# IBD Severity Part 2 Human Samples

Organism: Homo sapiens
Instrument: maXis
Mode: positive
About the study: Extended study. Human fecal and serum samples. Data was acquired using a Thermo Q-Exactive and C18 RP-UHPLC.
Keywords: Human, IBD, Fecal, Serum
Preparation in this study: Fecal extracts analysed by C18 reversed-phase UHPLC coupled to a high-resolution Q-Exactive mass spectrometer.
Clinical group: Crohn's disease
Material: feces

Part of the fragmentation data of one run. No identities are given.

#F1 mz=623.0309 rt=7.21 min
strong (>30%): 323.2545 623.0320
medium (5-30%): 89.0582 324.2578 540.0049
weak (<5%): 133.0831

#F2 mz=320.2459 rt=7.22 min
strong (>30%): 71.0842 81.0673 149.1332 219.0940 236.1431 247.0925 247.2354 265.2501 283.1871

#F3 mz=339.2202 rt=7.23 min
strong (>30%): 321.2073 339.2202
medium (5-30%): 225.1189 322.2094
weak (<5%): 185.0497

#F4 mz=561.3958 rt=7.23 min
strong (>30%): 561.3969
medium (5-30%): 89.0598 339.2270 447.2006
weak (<5%): 102.0658 213.0725

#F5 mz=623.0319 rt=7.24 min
strong (>30%): 540.0064 623.0323
medium (5-30%): 323.2540 331.9547 351.9628 353.9505 393.9720 413.9746 415.9698 455.9872 475.9940 477.9862 478.9800 541.0107 558.0145
weak (<5%): 89.0586 133.0838 289.9388 290.9283 352.9450 457.9773

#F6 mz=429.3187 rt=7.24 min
strong (>30%): 339.2186 429.3184
medium (5-30%): 95.0832 133.1017 161.1281 165.0915 177.1622 321.2091 322.2116 340.2269 357.2266 358.2315 375.2492 397.1814
weak (<5%): 122.0656 135.1185 145.0992 201.0504 215.1696 376.2426

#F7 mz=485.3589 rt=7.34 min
strong (>30%): 485.3600
medium (5-30%): 163.1507 187.0704 321.2776 337.2025 355.2149 356.2204 373.2264
weak (<5%): 191.1748 316.1634 322.2848 482.3650

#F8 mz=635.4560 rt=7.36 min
strong (>30%): 337.2048 355.2149 373.2248 635.4572
medium (5-30%): 89.0581 102.0640 166.0889 338.2067 356.2162 374.2296
weak (<5%): 124.0828 131.0669 133.0818 144.0754 146.0932 188.0991 232.1312 235.7906 321.2366 343.2190 355.1523 375.2114 377.2262 399.1851 481.2638 484.3002 519.6998

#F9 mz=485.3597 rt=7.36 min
strong (>30%): 485.3596
medium (5-30%): 187.0719 217.1948 321.2734 337.2028 355.2145 373.2246
weak (<5%): 109.0645 333.0754

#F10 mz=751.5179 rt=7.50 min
strong (>30%): 751.5203
medium (5-30%): 133.0868 188.1009 369.2358 409.2408
weak (<5%): 131.0683 375.1886 392.8284 411.2415 412.2588 592.4217

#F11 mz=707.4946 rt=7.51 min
strong (>30%): 707.4936
medium (5-30%): 133.0845
weak (<5%): 89.0594 175.0950 226.9491 369.2363

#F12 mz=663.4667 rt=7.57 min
strong (>30%): 663.4631
medium (5-30%): 89.0581 102.0670 133.0845 144.0803 188.1078 199.0941 210.1161 239.7336 254.1405 279.8130 305.0846 309.1844 565.7262 648.3596

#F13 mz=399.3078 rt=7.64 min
strong (>30%): 399.3071
medium (5-30%): 311.2958 312.2944 341.1807 359.1917
weak (<5%): 223.0603

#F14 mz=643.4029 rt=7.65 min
strong (>30%): 341.1780
medium (5-30%): 133.0863 342.1807 359.1875
weak (<5%): 89.0586 124.0798 144.0772 166.0915 188.0991 343.1849 569.3148

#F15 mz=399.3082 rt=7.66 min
strong (>30%): 311.2959 341.1785 399.3073
medium (5-30%): 110.9769 205.0523 241.0689 342.1797
weak (<5%): 211.0715 312.2995 359.1878

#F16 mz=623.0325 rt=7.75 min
strong (>30%): 477.9900 540.0045 623.0319
medium (5-30%): 393.9692 413.9735 415.9688 455.9845 457.9788 475.9925 541.0069 558.0149
weak (<5%): 133.0849 289.9440 351.9580

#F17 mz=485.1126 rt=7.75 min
strong (>30%): 485.1126
medium (5-30%): 319.1065 375.1674 431.2341 483.3168
weak (<5%): 123.0381 347.1902 483.3784

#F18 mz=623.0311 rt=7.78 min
strong (>30%): 540.0065 623.0322
medium (5-30%): 291.9394 331.9514 351.9587 393.9696 413.9768 415.9760 455.9846 475.9941 477.9903 541.0060 558.0144
weak (<5%): 289.9385 478.9795

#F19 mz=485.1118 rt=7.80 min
strong (>30%): 485.1140
medium (5-30%): 319.1079 347.1925 375.1672 376.1754 483.3441
weak (<5%): 59.0585 89.0570 300.7552 419.2116

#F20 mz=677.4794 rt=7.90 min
strong (>30%): 367.1950 677.4816
medium (5-30%): 124.0780 133.0853 144.0769 146.0916 166.0865 168.1051 177.1129 188.1040 351.2236 352.2234 353.2686 368.1981 369.2236 371.1880 373.2096 419.2930
weak (<5%): 123.1143 149.0933 210.1155 323.2112 346.2352 367.2503 370.2173 374.2096

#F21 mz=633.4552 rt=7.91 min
strong (>30%): 633.4558
medium (5-30%): 89.0601 144.0773 166.0920 188.1016
weak (<5%): 73.0276 102.0648 165.1081 306.2533 351.2299 374.2108

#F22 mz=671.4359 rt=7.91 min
strong (>30%): 367.1947
medium (5-30%): 89.0562 124.0786 133.0844 177.1110 210.1135 343.1934 368.1989 385.2022
weak (<5%): 144.0759 145.0965 221.1348 236.1278 329.2369 371.1860 373.2151 375.1970 669.3408 671.4357

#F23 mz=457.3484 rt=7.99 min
strong (>30%): 457.3492
weak (<5%): 149.0942

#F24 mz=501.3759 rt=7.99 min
strong (>30%): 501.3751
weak (<5%): 281.1828 457.2939 499.2805

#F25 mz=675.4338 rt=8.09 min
strong (>30%): 343.1931 349.2117 369.2074
medium (5-30%): 133.0832 144.0741 344.1974 350.2165 370.2129 375.2246 387.2190
weak (<5%): 89.0596 177.1125 178.1123 199.0939 368.1974 371.2152 373.2142

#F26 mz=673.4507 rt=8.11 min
strong (>30%): 343.1927 369.2091
medium (5-30%): 89.0589 344.1964 349.2050 370.2122 371.2091 387.2177
weak (<5%): 133.0821 177.1113 188.1016 221.1125 232.1269 253.1023 345.2007 363.1662 388.2217 627.0775 657.3931

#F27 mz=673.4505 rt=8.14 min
strong (>30%): 343.1944 369.2080
medium (5-30%): 58.0407 80.0525 89.0579 115.0762 128.1103 133.0833 177.1115 188.1031 235.7910 293.1326 337.2703 344.2025 349.2068 367.1833 370.2133 387.2245

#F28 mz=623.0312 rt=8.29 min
strong (>30%): 477.9864 540.0049 623.0309
medium (5-30%): 331.9514 351.9565 393.9691 395.9678 413.9779 415.9705 455.9843 457.9901 475.9943 541.0091 558.0118
weak (<5%): 125.9898 289.9401 311.9459 333.9477 478.9908 542.0007

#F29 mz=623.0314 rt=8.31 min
strong (>30%): 540.0052 623.0300
medium (5-30%): 331.9523 393.9699 413.9791 415.9715 455.9846 457.9807 475.9951 477.9878 541.0046 558.0172 559.0209
weak (<5%): 287.9485

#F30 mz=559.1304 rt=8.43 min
strong (>30%): 559.1288
medium (5-30%): 223.0638 357.0639
weak (<5%): 128.9505 224.0628 225.0535 227.0392 281.0574 285.0094 288.0111 299.0585 301.2110 350.2159
